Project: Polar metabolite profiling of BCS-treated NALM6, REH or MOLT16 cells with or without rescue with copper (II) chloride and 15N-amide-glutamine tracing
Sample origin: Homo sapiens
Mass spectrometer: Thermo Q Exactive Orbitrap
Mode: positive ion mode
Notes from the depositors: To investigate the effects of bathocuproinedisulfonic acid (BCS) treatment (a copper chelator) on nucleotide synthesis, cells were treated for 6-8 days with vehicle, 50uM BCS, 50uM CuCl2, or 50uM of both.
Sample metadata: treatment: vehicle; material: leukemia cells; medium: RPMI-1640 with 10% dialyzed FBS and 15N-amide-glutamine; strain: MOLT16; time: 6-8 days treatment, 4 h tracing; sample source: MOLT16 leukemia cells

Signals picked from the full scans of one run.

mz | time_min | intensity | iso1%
220.082 | 7.43 | 1.8e6 | -
145.100 | 7.45 | 2.1e6 | -
322.075 | 7.45 | 1.8e6 | 12
382.133 | 7.45 | 1.8e6 | -
99.079 | 7.50 | 1.1e6 | -
263.075 | 7.52 | 4.0e7 | 11
245.065 | 7.52 | 1.2e7 | 11
182.081 | 7.52 | 1.1e7 | 11
122.085 | 7.52 | 4.8e6 | -
145.100 | 7.52 | 4.5e6 | -
136.076 | 7.52 | 3.7e6 | -
174.085 | 7.52 | 3.7e6 | -
165.055 | 7.52 | 3.0e6 | 11
454.177 | 7.52 | 1.9e6 | 11
130.068 | 7.52 | 1.6e6 | -
444.149 | 7.52 | 1.5e6 | 23
187.072 | 7.52 | 1.3e6 | 7
123.044 | 7.52 | 1.2e6 | -
192.109 | 7.55 | 1.7e7 | -
111.092 | 7.55 | 2.3e6 | 6
220.094 | 7.55 | 1.5e6 | 9
115.039 | 7.55 | 1.5e6 | 9
285.057 | 7.57 | 2.9e6 | 8
171.077 | 7.60 | 1.4e6 | -
124.087 | 7.62 | 1.0e8 | -
98.071 | 7.65 | 1.8e7 | -
103.087 | 7.65 | 3.1e6 | -
189.087 | 7.67 | 4.7e6 | 7
87.092 | 7.70 | 2.7e6 | -
120.066 | 7.72 | 1.0e7 | -
162.113 | 7.72 | 4.8e6 | 7
126.103 | 7.72 | 4.2e6 | 7
128.118 | 7.72 | 3.2e6 | -
153.114 | 7.72 | 2.6e6 | -
137.082 | 7.72 | 1.6e6 | 7
146.118 | 7.77 | 1.1e6 | -
98.071 | 7.84 | 1.2e7 | -
278.086 | 7.84 | 1.7e6 | 16
156.029 | 7.84 | 1.3e6 | 8
307.065 | 7.84 | 1.1e6 | -
120.066 | 7.89 | 9.5e6 | -
274.103 | 7.89 | 4.2e6 | 9
230.027 | 7.89 | 3.9e6 | 8
208.045 | 7.89 | 2.8e6 | 6
190.035 | 7.89 | 1.8e6 | -
250.104 | 8.01 | 3.7e6 | 9
166.053 | 8.09 | 6.4e6 | 6
329.060 | 8.09 | 3.0e6 | 13
351.042 | 8.09 | 1.4e6 | 12
99.079 | 8.16 | 2.0e6 | -
81.045 | 8.16 | 1.8e6 | -
100.063 | 8.16 | 1.5e6 | -
203.067 | 8.21 | 6.3e7 | 8
185.056 | 8.21 | 2.6e7 | 8
167.045 | 8.21 | 1.2e7 | 10
137.035 | 8.21 | 1.1e7 | 7
155.045 | 8.21 | 3.0e6 | 6
225.048 | 8.21 | 2.0e6 | -
121.040 | 8.21 | 1.5e6 | -
139.050 | 8.21 | 1.2e6 | -
247.092 | 8.23 | 1.4e6 | 11
178.071 | 8.26 | 4.5e6 | 6
250.092 | 8.26 | 3.3e6 | 9
187.072 | 8.26 | 1.6e6 | -
124.082 | 8.26 | 1.1e6 | -
319.004 | 8.28 | 2.6e6 | 12
174.040 | 8.28 | 1.8e6 | -
294.081 | 8.28 | 1.7e6 | -
205.068 | 8.28 | 1.2e6 | -
323.011 | 8.33 | 3.4e6 | 7
218.066 | 8.33 | 1.3e6 | 9
359.038 | 8.33 | 1.1e6 | -
192.051 | 8.36 | 7.2e7 | 7
217.082 | 8.36 | 3.4e6 | 9
293.097 | 8.36 | 1.8e6 | -
354.082 | 8.36 | 1.5e6 | -
98.071 | 8.38 | 3.5e7 | -
202.035 | 8.45 | 6.3e6 | 7
212.095 | 8.45 | 3.7e6 | -
81.045 | 8.48 | 2.9e6 | -
83.060 | 8.50 | 1.7e6 | -
124.082 | 8.50 | 1.3e6 | -
98.071 | 8.53 | 3.3e7 | 7
103.087 | 8.53 | 4.3e6 | -
165.087 | 8.53 | 4.0e6 | 6
87.092 | 8.53 | 2.0e6 | -
304.065 | 8.53 | 1.8e6 | 14
263.086 | 8.53 | 1.2e6 | 13
148.061 | 8.53 | 1.1e6 | -
219.097 | 8.55 | 3.6e6 | 9
124.087 | 8.58 | 2.4e8 | -
140.082 | 8.58 | 3.8e6 | -
99.079 | 8.58 | 3.1e6 | -
100.063 | 8.58 | 2.5e6 | -
125.084 | 8.58 | 2.4e6 | 7
123.079 | 8.58 | 1.3e6 | -
120.066 | 8.60 | 1.5e7 | 4
102.055 | 8.60 | 3.8e6 | 5
125.076 | 8.60 | 2.8e6 | -
74.097 | 8.60 | 2.1e6 | -
137.082 | 8.60 | 1.8e6 | -
74.060 | 8.63 | 1.3e6 | -
713.063 | 8.65 | 1.8e6 | -
715.060 | 8.65 | 1.4e6 | -
711.066 | 8.65 | 1.3e6 | -
167.045 | 8.70 | 1.9e6 | 7
132.066 | 8.72 | 4.9e7 | 6
203.067 | 8.72 | 1.9e7 | 7
233.076 | 8.72 | 4.8e6 | 9
225.048 | 8.72 | 1.5e6 | -
215.066 | 8.72 | 1.3e6 | -
441.162 | 8.75 | 1.2e7 | 20
102.055 | 8.75 | 2.1e6 | -
86.060 | 8.75 | 1.4e6 | -
74.096 | 8.77 | 1.6e6 | -
124.092 | 8.80 | 1.9e6 | -
258.109 | 8.82 | 2.5e8 | 9
132.077 | 8.82 | 3.6e6 | 9
111.092 | 8.82 | 2.4e6 | 6
118.086 | 8.82 | 2.4e6 | 6
280.091 | 8.82 | 2.2e6 | 7
184.073 | 8.82 | 2.1e6 | -
103.087 | 8.85 | 6.5e6 | 4
112.087 | 8.85 | 3.1e6 | 7
101.071 | 8.85 | 2.9e6 | 5
94.062 | 8.85 | 1.2e6 | -
125.090 | 8.90 | 1.7e7 | -
85.076 | 8.90 | 8.4e6 | 5
87.092 | 8.90 | 4.8e6 | 4
128.118 | 8.90 | 3.0e6 | -
125.084 | 8.90 | 2.6e6 | -
83.060 | 8.90 | 1.7e6 | -
124.082 | 8.90 | 1.6e6 | -
178.109 | 8.90 | 1.3e6 | -
130.098 | 8.90 | 1.2e6 | -
119.082 | 8.90 | 1.1e6 | -
104.107 | 8.95 | 3.5e6 | -
99.079 | 8.99 | 3.9e6 | -
100.063 | 8.99 | 3.2e6 | -
99.075 | 8.99 | 2.6e6 | -
81.045 | 8.99 | 2.5e6 | 6
345.055 | 8.99 | 2.0e6 | 13
148.074 | 8.99 | 1.8e6 | -
149.082 | 8.99 | 1.3e6 | 8
170.058 | 9.02 | 1.6e6 | -
664.115 | 9.07 | 5.3e6 | 26
131.053 | 9.07 | 2.6e6 | -
118.086 | 9.07 | 2.3e6 | -
131.047 | 9.12 | 2.6e7 | 6
148.073 | 9.17 | 3.5e8 | 6
84.044 | 9.17 | 1.5e7 | 4
104.107 | 9.17 | 1.1e7 | -
147.077 | 9.17 | 9.1e6 | 16
102.068 | 9.17 | 5.6e6 | -
179.093 | 9.17 | 2.1e6 | -
74.096 | 9.17 | 1.6e6 | -
120.066 | 9.17 | 1.5e6 | -
103.087 | 9.19 | 3.1e6 | -
87.092 | 9.19 | 1.9e6 | -
124.091 | 9.19 | 1.3e6 | -
131.047 | 9.22 | 6.9e7 | -
171.077 | 9.22 | 7.3e6 | 8
130.045 | 9.22 | 2.1e6 | -
130.054 | 9.22 | 1.7e6 | -
140.082 | 9.27 | 5.0e6 | 8
163.098 | 9.27 | 3.6e6 | 10
99.079 | 9.27 | 3.2e6 | -
137.082 | 9.27 | 1.9e6 | -
139.074 | 9.27 | 1.9e6 | 9
153.077 | 9.27 | 1.3e6 | -
196.120 | 9.27 | 1.2e6 | -
130.050 | 9.29 | 2.7e8 | 5
100.063 | 9.29 | 3.6e6 | -
368.081 | 9.29 | 1.2e6 | 18
123.079 | 9.29 | 1.2e6 | -
99.055 | 9.29 | 1.1e6 | -
85.040 | 9.31 | 1.9e6 | -
124.082 | 9.31 | 1.5e6 | -
148.074 | 9.34 | 2.2e8 | -
102.068 | 9.34 | 4.0e6 | -
141.018 | 9.34 | 2.3e6 | 6
206.066 | 9.34 | 1.4e6 | -
133.061 | 9.36 | 6.3e7 | 4
131.047 | 9.36 | 4.5e7 | -
333.085 | 9.36 | 1.2e7 | 12
177.040 | 9.36 | 1.1e7 | 8
361.056 | 9.36 | 8.0e6 | 15
233.076 | 9.36 | 4.6e6 | 6
383.038 | 9.36 | 4.5e6 | 13
192.051 | 9.36 | 4.0e6 | -
132.066 | 9.36 | 2.6e6 | -
174.040 | 9.36 | 2.4e6 | 7
249.107 | 9.36 | 2.1e6 | -
293.097 | 9.36 | 2.1e6 | 12
360.060 | 9.36 | 1.9e6 | -
336.089 | 9.36 | 1.9e6 | -
116.034 | 9.36 | 1.9e6 | -
129.018 | 9.36 | 1.9e6 | -
194.066 | 9.36 | 1.8e6 | -
493.111 | 9.36 | 1.5e6 | -
